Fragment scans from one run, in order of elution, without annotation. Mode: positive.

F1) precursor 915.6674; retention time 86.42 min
[469.336,100]
[470.307,4]
[855.618,6]
[857.457,3]
[896.933,4]
[897.850,15]
[898.933,4]

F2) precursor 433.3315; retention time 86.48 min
[98.984,100]
[149.023,41]
[208.953,13]
[210.950,16]

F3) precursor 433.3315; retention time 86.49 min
[85.104,41]
[127.048,63]
[141.046,77]
[275.151,93]
[289.109,100]
[293.176,30]
[307.169,28]
[320.936,65]
[322.913,53]
[415.343,23]

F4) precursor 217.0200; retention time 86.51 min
[147.116,14]
[154.993,32]
[157.013,100]
[157.960,18]
[173.029,84]
[175.066,22]
[175.990,61]
[189.116,27]
[199.045,96]
[200.072,17]

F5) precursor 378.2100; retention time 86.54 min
[97.065,82]
[99.044,44]
[100.112,54]
[109.102,39]
[113.060,41]
[123.081,78]
[158.960,44]
[222.149,47]
[290.253,43]
[360.266,100]

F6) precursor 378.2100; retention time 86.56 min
[99.038,13]
[123.009,15]
[248.129,12]
[318.203,27]
[319.172,20]
[320.131,16]
[343.221,19]
[359.351,12]
[360.280,100]
[361.109,63]

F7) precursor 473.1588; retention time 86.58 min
[103.076,14]
[116.968,18]
[195.036,100]
[237.083,32]
[255.120,8]
[267.120,12]
[296.943,12]
[341.157,7]
[361.158,16]
[417.220,17]

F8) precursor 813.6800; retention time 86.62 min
[183.978,100]
[628.669,16]
[728.547,5]
[753.692,7]
[754.673,8]
[755.684,9]
[756.706,7]
[795.020,6]
[795.804,38]
[796.808,5]

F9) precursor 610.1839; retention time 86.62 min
[149.045,21]
[221.084,32]
[239.095,15]
[281.052,18]
[283.264,13]
[285.010,42]
[299.062,23]
[355.070,100]
[400.985,13]
[415.037,10]

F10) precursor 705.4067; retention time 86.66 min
[184.102,3]
[259.020,51]
[469.356,100]
[469.963,4]
[573.614,4]
[579.457,8]
[645.530,12]
[647.427,4]
[687.672,16]
[688.716,5]

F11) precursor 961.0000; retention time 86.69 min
[756.654,26]
[859.488,21]
[886.874,20]
[900.872,39]
[901.616,23]
[903.023,69]
[925.475,44]
[926.139,31]
[942.940,68]
[943.925,100]

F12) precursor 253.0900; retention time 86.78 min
[100.112,7]
[108.927,86]
[116.968,11]
[126.937,17]
[132.963,25]
[150.974,6]
[168.984,100]
[179.068,6]
[195.036,7]
[211.031,21]

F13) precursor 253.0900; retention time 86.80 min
[123.050,4]
[151.070,4]
[168.949,9]
[179.108,8]
[192.996,20]
[194.950,25]
[207.195,8]
[210.971,100]
[217.161,10]
[235.221,63]

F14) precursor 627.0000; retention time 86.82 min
[341.309,59]
[451.139,23]
[540.903,46]
[566.486,32]
[567.413,41]
[568.744,51]
[569.511,27]
[584.975,100]
[608.510,70]
[609.471,77]

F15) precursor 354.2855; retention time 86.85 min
[103.044,100]
[175.063,71]
[336.354,8]
[337.230,31]

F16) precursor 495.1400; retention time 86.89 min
[259.065,100]
[383.141,5]
[439.204,17]

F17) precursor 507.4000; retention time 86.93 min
[419.326,10]
[447.306,32]
[448.509,12]
[449.674,34]
[461.377,15]
[462.377,59]
[471.518,11]
[488.761,9]
[489.455,100]
[490.322,17]

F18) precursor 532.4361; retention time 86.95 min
[433.298,31]
[444.224,9]
[445.322,12]
[472.355,16]
[474.432,10]
[475.542,8]
[496.555,7]
[497.449,8]
[514.449,66]
[515.474,100]

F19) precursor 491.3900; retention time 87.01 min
[392.320,7]
[403.293,16]
[417.277,8]
[431.427,33]
[433.355,19]
[435.143,12]
[449.724,15]
[455.335,11]
[473.347,100]
[474.461,13]

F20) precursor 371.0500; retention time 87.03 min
[116.968,15]
[195.036,100]
[268.951,9]
[310.998,11]
[329.008,11]
[353.044,4]

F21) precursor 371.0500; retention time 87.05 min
[128.989,24]
[147.027,22]
[195.006,20]
[241.132,27]
[259.155,80]
[268.253,13]
[311.172,17]
[329.053,100]
[353.185,43]
[355.138,41]

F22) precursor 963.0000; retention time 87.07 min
[701.859,16]
[715.625,15]
[830.621,36]
[877.893,32]
[890.827,16]
[902.756,14]
[904.944,66]
[927.519,83]
[944.836,56]
[945.859,100]

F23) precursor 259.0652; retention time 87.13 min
[156.951,18]
[185.086,14]
[199.171,20]
[214.112,16]
[216.109,15]
[217.033,83]
[231.181,22]
[240.172,14]
[241.095,100]
[242.111,79]

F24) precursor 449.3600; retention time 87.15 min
[85.090,29]
[141.092,76]
[142.096,79]
[289.232,46]
[290.192,89]
[291.137,100]
[308.273,27]
[309.192,38]
[389.298,27]
[431.376,88]

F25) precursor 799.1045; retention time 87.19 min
[604.997,17]
[657.546,17]
[699.663,14]
[711.616,20]
[739.481,100]
[740.688,40]
[741.544,18]
[755.632,19]
[780.621,46]
[781.620,71]

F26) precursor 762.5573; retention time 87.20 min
[100.112,100]
[125.000,3]
[184.074,92]
[185.077,4]
[495.266,10]
[551.329,14]
[607.392,9]

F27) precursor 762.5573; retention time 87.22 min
[184.009,20]
[577.609,4]
[607.443,8]
[663.501,100]
[664.384,3]
[702.440,5]
[744.704,8]
[745.711,5]

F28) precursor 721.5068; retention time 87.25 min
[100.113,5]
[123.041,9]
[181.082,6]
[184.073,100]
[185.077,11]
[213.805,6]
[255.121,6]
[325.167,5]
[614.482,5]
[647.788,5]

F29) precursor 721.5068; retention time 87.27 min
[184.082,23]
[491.470,15]
[517.430,18]
[561.420,17]
[575.531,18]
[591.481,35]
[647.568,22]
[661.519,86]
[663.387,22]
[703.538,100]

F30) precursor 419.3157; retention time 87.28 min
[85.109,17]
[127.050,68]
[149.013,12]
[261.178,8]
[275.093,100]
[289.134,9]
[293.195,33]
[363.174,7]
[401.401,22]
[402.263,7]

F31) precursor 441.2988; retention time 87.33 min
[283.149,37]
[309.208,22]
[311.125,25]
[315.155,24]
[353.244,20]
[367.309,29]
[381.194,55]
[383.114,26]
[423.387,100]
[424.378,41]

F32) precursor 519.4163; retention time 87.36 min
[327.165,17]
[420.398,13]
[431.444,12]
[445.362,16]
[459.316,25]
[461.264,26]
[483.584,18]
[501.438,100]
[502.479,31]
[503.221,14]

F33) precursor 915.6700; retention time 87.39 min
[469.366,100]
[470.072,5]
[855.700,7]
[897.249,6]
[897.957,9]
[898.757,3]

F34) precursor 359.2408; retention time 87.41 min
[123.140,13]
[225.095,13]
[271.163,21]
[285.132,21]
[299.112,36]
[301.277,27]
[317.117,20]
[323.326,13]
[341.201,100]
[342.173,58]

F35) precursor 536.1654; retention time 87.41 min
[149.045,60]
[167.056,14]
[221.085,13]
[223.064,11]
[281.052,81]
[299.062,100]
[341.018,9]
[344.977,24]
[359.029,16]
[415.037,46]

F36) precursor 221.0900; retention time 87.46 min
[102.953,3]
[104.968,5]
[116.968,3]
[118.984,53]
[133.000,3]
[160.927,3]
[161.031,40]
[179.041,12]
[221.088,100]

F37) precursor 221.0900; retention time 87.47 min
[123.146,8]
[125.138,8]
[149.099,7]
[161.090,45]
[163.132,16]
[165.082,12]
[177.148,10]
[179.189,15]
[193.129,18]
[203.101,100]

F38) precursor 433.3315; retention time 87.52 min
[98.984,100]
[149.023,44]
[208.953,15]
[210.950,15]

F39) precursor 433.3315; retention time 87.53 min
[85.078,29]
[127.034,56]
[141.028,63]
[275.044,100]
[289.146,86]
[293.087,26]
[307.116,26]
[320.892,59]
[322.889,39]
[415.389,25]

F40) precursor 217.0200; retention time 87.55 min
[133.103,10]
[155.049,37]
[157.087,100]
[158.877,10]
[173.131,56]
[175.140,24]
[175.949,56]
[185.114,13]
[189.137,15]
[199.060,60]

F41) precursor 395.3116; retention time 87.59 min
[123.009,16]
[137.137,8]
[151.102,13]
[235.201,7]
[335.181,37]
[337.200,7]
[349.207,12]
[359.291,26]
[377.270,100]
[378.281,19]

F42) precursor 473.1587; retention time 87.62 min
[103.076,10]
[116.968,20]
[195.036,100]
[209.078,6]
[237.083,38]
[255.121,7]
[267.121,9]
[296.942,13]
[361.155,8]
[417.220,13]

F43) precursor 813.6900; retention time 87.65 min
[184.010,100]
[628.606,19]
[673.618,5]
[725.683,5]
[728.761,5]
[753.701,13]
[754.845,8]
[755.771,8]
[795.702,54]
[796.649,8]

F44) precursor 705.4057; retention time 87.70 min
[100.111,4]
[181.084,10]
[184.073,41]
[197.080,4]
[211.095,6]
[259.065,100]
[453.219,7]
[469.329,28]
[579.359,8]
[624.446,4]

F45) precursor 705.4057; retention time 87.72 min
[183.910,6]
[258.965,65]
[469.318,100]
[559.390,3]
[575.422,5]
[579.395,10]
[631.526,6]
[645.574,14]
[647.611,4]
[687.590,23]

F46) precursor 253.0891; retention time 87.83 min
[137.073,4]
[169.012,11]
[179.119,7]
[192.990,20]
[195.012,25]
[197.074,4]
[207.125,8]
[210.976,100]
[217.115,8]
[235.135,60]

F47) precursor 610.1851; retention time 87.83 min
[149.045,16]
[221.084,26]
[239.095,14]
[281.051,14]
[283.263,12]
[285.010,29]
[299.062,17]
[355.070,100]
[400.985,12]
[415.037,8]

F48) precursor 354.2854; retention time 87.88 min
[103.065,100]
[175.050,70]
[336.418,7]
[337.249,33]

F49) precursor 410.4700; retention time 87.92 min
[217.007,100]
[280.235,9]
[350.304,27]
[351.285,14]
[352.313,10]
[365.423,11]
[369.235,16]
[374.354,8]
[392.349,78]
[393.281,47]

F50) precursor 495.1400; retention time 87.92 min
[259.065,100]
[383.141,4]
[439.203,14]

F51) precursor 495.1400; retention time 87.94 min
[259.007,100]
[435.346,4]
[439.189,25]
[477.354,7]

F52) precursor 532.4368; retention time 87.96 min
[433.417,19]
[444.365,10]
[448.220,6]
[472.404,12]
[473.308,10]
[474.457,8]
[486.897,8]
[497.412,7]
[514.455,54]
[515.374,100]

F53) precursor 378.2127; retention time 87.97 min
[97.065,53]
[99.044,44]
[109.102,47]
[123.081,67]
[134.104,35]
[135.022,39]
[151.850,37]
[164.107,65]
[277.973,37]
[360.286,100]

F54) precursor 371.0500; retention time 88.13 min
[129.018,32]
[146.982,27]
[194.964,18]
[241.105,38]
[259.183,100]
[311.209,20]
[313.227,12]
[329.010,87]
[353.249,36]
[355.200,49]

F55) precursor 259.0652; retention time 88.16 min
[157.009,27]
[199.049,55]
[201.179,12]
[202.055,14]
[216.043,13]
[217.008,88]
[224.150,16]
[227.165,13]
[241.093,100]
[242.128,45]

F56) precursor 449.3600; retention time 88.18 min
[99.090,29]
[141.092,84]
[142.125,62]
[289.278,40]
[290.247,100]
[291.170,87]
[308.184,26]
[309.180,39]
[389.297,34]
[431.385,85]

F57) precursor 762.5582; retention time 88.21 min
[100.112,96]
[125.000,5]
[184.073,100]
[185.077,4]
[439.204,4]
[495.266,22]
[551.329,12]
[607.393,3]

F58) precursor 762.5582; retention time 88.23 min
[183.983,22]
[577.508,4]
[607.408,8]
[663.448,100]
[702.672,4]
[743.905,4]
[744.693,11]
[745.656,6]

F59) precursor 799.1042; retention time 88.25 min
[710.672,15]
[711.707,16]
[725.621,14]
[738.848,23]
[739.706,100]
[740.616,26]
[754.963,14]
[755.738,18]
[780.754,76]
[781.699,76]

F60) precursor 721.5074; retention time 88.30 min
[469.409,17]
[533.389,22]
[537.371,15]
[591.430,20]
[633.570,18]
[647.323,39]
[661.469,87]
[663.591,28]
[676.787,14]
[703.583,100]

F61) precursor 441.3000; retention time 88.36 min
[269.103,35]
[283.194,25]
[309.191,25]
[311.145,28]
[353.123,24]
[367.208,27]
[381.167,70]
[383.186,31]
[423.262,100]
[424.323,46]

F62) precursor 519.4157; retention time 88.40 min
[255.126,11]
[313.204,11]
[327.263,7]
[445.289,17]
[457.439,7]
[459.327,31]
[461.326,22]
[483.387,11]
[501.354,100]
[502.378,19]

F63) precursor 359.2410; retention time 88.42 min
[137.009,13]
[211.062,24]
[271.151,19]
[285.127,18]
[299.029,37]
[313.255,14]
[323.164,12]
[324.292,9]
[341.176,100]
[342.219,37]

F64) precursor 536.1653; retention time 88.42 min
[149.045,55]
[167.056,13]
[221.085,10]
[223.064,11]
[281.052,72]
[299.062,100]
[341.018,11]
[344.977,23]
[359.029,15]
[415.037,43]

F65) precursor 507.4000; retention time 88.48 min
[419.365,10]
[447.374,25]
[448.371,7]
[449.187,13]
[449.929,19]
[461.352,12]
[462.352,48]
[471.442,14]
[489.390,100]
[490.361,17]

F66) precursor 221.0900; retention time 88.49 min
[102.953,2]
[104.968,5]
[116.968,4]
[118.984,50]
[132.999,3]
[160.927,2]
[161.031,39]
[179.041,12]
[221.088,100]

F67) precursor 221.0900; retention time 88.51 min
[123.057,11]
[151.142,10]
[161.032,47]
[163.196,26]
[165.049,18]
[174.992,14]
[179.154,27]
[193.205,25]
[203.140,100]
[204.163,10]

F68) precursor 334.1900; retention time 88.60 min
[97.065,42]
[99.044,58]
[101.059,43]
[111.080,36]
[113.060,59]
[115.076,53]
[174.072,37]
[194.118,36]
[316.193,100]
[316.227,96]

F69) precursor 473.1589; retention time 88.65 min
[103.076,20]
[116.968,19]
[123.042,12]
[195.036,100]
[237.083,41]
[255.120,10]
[267.120,15]
[296.943,21]
[361.158,16]
[417.221,21]

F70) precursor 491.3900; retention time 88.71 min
[329.238,8]
[403.290,15]
[417.213,11]
[431.288,35]
[433.339,16]
[435.311,14]
[455.448,9]
[473.368,100]
[474.422,20]
[482.943,12]

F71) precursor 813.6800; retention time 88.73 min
[184.004,100]
[628.619,24]
[673.742,6]
[739.567,6]
[753.682,9]
[754.777,9]
[755.791,9]
[771.601,5]
[795.770,47]
[796.745,5]

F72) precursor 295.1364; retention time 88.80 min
[123.094,6]
[149.099,7]
[181.132,7]
[207.078,6]
[235.135,16]
[237.011,100]
[249.236,11]
[253.066,6]
[259.213,13]
[277.144,79]

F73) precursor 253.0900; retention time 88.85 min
[100.112,8]
[108.927,83]
[116.968,9]
[126.937,13]
[132.963,25]
[150.974,5]
[168.984,100]
[179.068,7]
[195.100,6]
[211.031,19]

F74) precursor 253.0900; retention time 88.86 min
[123.157,4]
[169.005,7]
[179.057,5]
[193.047,15]
[195.078,17]
[197.171,4]
[207.227,9]
[210.990,100]
[217.182,11]
[235.182,56]

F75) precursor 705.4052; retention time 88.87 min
[123.042,5]
[137.056,6]
[181.084,7]
[184.073,38]
[185.075,5]
[195.098,6]
[197.078,4]
[259.065,100]
[469.329,21]
[579.364,11]

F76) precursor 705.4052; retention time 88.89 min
[184.023,3]
[259.004,58]
[469.327,100]
[517.457,3]
[559.510,3]
[579.458,8]
[631.547,4]
[645.575,10]
[686.705,4]
[687.633,16]

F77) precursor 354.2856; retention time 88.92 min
[103.012,100]
[175.030,71]
[337.212,31]

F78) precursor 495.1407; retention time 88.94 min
[259.065,100]
[383.141,11]
[439.204,21]

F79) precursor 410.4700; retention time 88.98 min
[216.997,100]
[350.157,39]
[351.229,10]
[352.265,14]
[364.394,9]
[369.194,13]
[374.329,12]
[375.397,12]
[392.319,95]
[393.273,67]

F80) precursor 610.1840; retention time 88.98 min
[149.045,47]
[221.085,53]
[239.095,25]
[281.052,29]
[283.263,26]
[285.010,100]
[299.062,44]
[355.070,85]
[400.985,27]
[418.996,16]

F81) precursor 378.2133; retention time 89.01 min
[97.065,85]
[109.101,52]
[113.060,59]
[115.075,48]
[123.081,96]
[141.091,45]
[217.217,46]
[342.156,50]
[342.246,59]
[360.268,100]

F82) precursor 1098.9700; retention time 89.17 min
[837.681,9]
[904.923,100]
[941.438,7]
[1013.679,9]
[1038.331,9]
[1039.178,7]
[1039.967,6]
[1062.854,12]
[1081.086,71]
[1081.911,18]

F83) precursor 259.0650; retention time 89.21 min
[123.145,9]
[154.901,12]
[156.984,40]
[175.112,10]
[185.075,28]
[199.190,39]
[201.032,26]
[217.034,88]
[241.187,100]
[242.036,16]

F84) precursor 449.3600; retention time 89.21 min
[100.113,4]
[109.102,6]
[123.081,4]
[123.117,6]
[149.023,7]
[150.026,5]
[389.229,6]
[431.319,4]
[431.350,4]
[449.360,100]

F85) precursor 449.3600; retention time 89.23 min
[85.108,31]
[141.054,76]
[142.121,63]
[289.105,32]
[290.136,100]
[291.120,99]
[308.279,34]
[309.196,34]
[389.284,36]
[431.376,66]

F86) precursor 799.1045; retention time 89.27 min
[657.651,13]
[711.737,21]
[725.600,13]
[737.839,13]
[739.497,100]
[740.589,33]
[741.745,15]
[755.622,24]
[780.676,67]
[781.664,67]

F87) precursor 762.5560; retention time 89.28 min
[100.112,100]
[184.073,96]
[185.077,3]
[495.266,9]
[551.328,16]
[607.391,9]

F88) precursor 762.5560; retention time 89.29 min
[183.930,21]
[577.493,5]
[607.404,7]
[621.463,3]
[663.448,100]
[664.436,3]
[702.513,4]
[743.859,4]
[744.670,8]
[745.585,4]

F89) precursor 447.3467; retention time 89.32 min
[99.105,13]
[141.067,64]
[148.990,4]
[289.086,100]
[307.162,26]

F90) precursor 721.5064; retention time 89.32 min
[100.112,7]
[123.042,6]
[181.085,8]
[184.073,100]
[185.076,11]
[211.094,7]
[237.110,6]
[250.781,6]
[366.956,6]
[507.979,6]

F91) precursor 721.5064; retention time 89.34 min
[433.305,13]
[533.480,21]
[575.572,18]
[589.494,14]
[591.315,17]
[647.465,14]
[661.452,66]
[663.448,16]
[703.558,100]
[704.623,15]

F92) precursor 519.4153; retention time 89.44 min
[255.065,17]
[313.191,12]
[387.066,11]
[431.367,12]
[445.323,19]
[459.299,38]
[461.375,22]
[501.424,100]
[502.326,28]
[519.409,83]

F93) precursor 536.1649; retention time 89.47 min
[149.045,59]
[167.056,12]
[221.085,13]
[223.064,9]
[281.052,80]
[299.062,100]
[344.977,26]
[359.029,17]
[415.037,46]
[417.858,10]

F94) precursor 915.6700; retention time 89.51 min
[469.347,100]
[855.787,7]
[856.945,4]
[897.059,4]
[897.885,15]

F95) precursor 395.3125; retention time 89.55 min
[123.070,8]
[151.169,17]
[165.126,12]
[293.092,8]
[307.256,11]
[335.137,30]
[337.195,9]
[359.352,18]
[377.277,100]
[378.257,16]

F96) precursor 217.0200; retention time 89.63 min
[111.094,19]
[147.169,13]
[155.047,57]
[157.014,100]
[157.963,20]
[173.086,72]
[175.079,45]
[175.963,75]
[185.119,14]
[199.147,96]

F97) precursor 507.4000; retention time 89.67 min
[419.348,11]
[447.289,38]
[448.339,12]
[449.243,13]
[449.969,23]
[461.483,11]
[462.370,64]
[471.538,13]
[489.399,100]
[490.411,15]

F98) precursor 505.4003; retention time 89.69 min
[269.285,12]
[281.163,12]
[387.377,17]
[405.368,18]
[417.315,26]
[445.412,49]
[447.182,47]
[459.558,24]
[487.418,100]
[488.440,31]

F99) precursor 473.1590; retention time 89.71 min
[103.076,11]
[116.968,16]
[195.036,100]
[237.083,43]
[255.121,8]
[267.120,9]
[296.943,13]
[325.165,8]
[361.158,9]
[417.219,15]

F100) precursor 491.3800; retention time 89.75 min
[391.359,12]
[403.367,23]
[417.370,16]
[431.316,52]
[433.399,20]
[435.115,11]
[455.291,11]
[473.345,100]
[474.366,16]
[482.880,9]

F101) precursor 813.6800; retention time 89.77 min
[184.020,100]
[628.675,26]
[673.648,10]
[751.795,6]
[753.775,16]
[754.688,11]
[755.680,8]
[756.758,6]
[795.739,57]
[796.784,9]

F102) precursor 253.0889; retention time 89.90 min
[169.001,7]
[179.010,7]
[193.046,15]
[195.108,21]
[197.101,4]
[207.248,7]
[210.186,5]
[211.035,100]
[217.213,8]
[235.186,52]

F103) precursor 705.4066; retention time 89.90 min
[137.057,6]
[181.084,7]
[184.073,40]
[195.098,7]
[255.120,6]
[259.065,100]
[453.221,8]
[469.327,28]
[579.359,14]
[705.397,10]

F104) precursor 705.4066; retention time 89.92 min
[259.060,54]
[469.378,100]
[579.400,8]
[617.565,4]
[631.457,4]
[645.547,10]
[687.482,22]
[688.573,3]

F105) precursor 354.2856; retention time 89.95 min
[103.055,100]
[175.058,69]
[336.388,6]
[337.231,30]

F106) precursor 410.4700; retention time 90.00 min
[216.931,100]
[280.196,9]
[311.078,8]
[350.146,23]
[351.125,18]
[369.173,11]
[374.380,9]
[375.294,12]
[392.254,91]
[393.245,44]

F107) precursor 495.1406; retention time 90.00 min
[259.065,100]
[383.141,12]
[439.204,20]

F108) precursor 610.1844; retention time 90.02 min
[149.045,43]
[221.084,56]
[239.095,29]
[281.052,32]
[283.264,26]
[285.010,100]
[299.062,46]
[355.070,92]
[400.985,29]
[418.995,15]

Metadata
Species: Mus musculus
Acquired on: LTQ Orbitrap Velos
Material: lung
Method: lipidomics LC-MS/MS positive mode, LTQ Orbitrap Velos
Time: 1 days
Title: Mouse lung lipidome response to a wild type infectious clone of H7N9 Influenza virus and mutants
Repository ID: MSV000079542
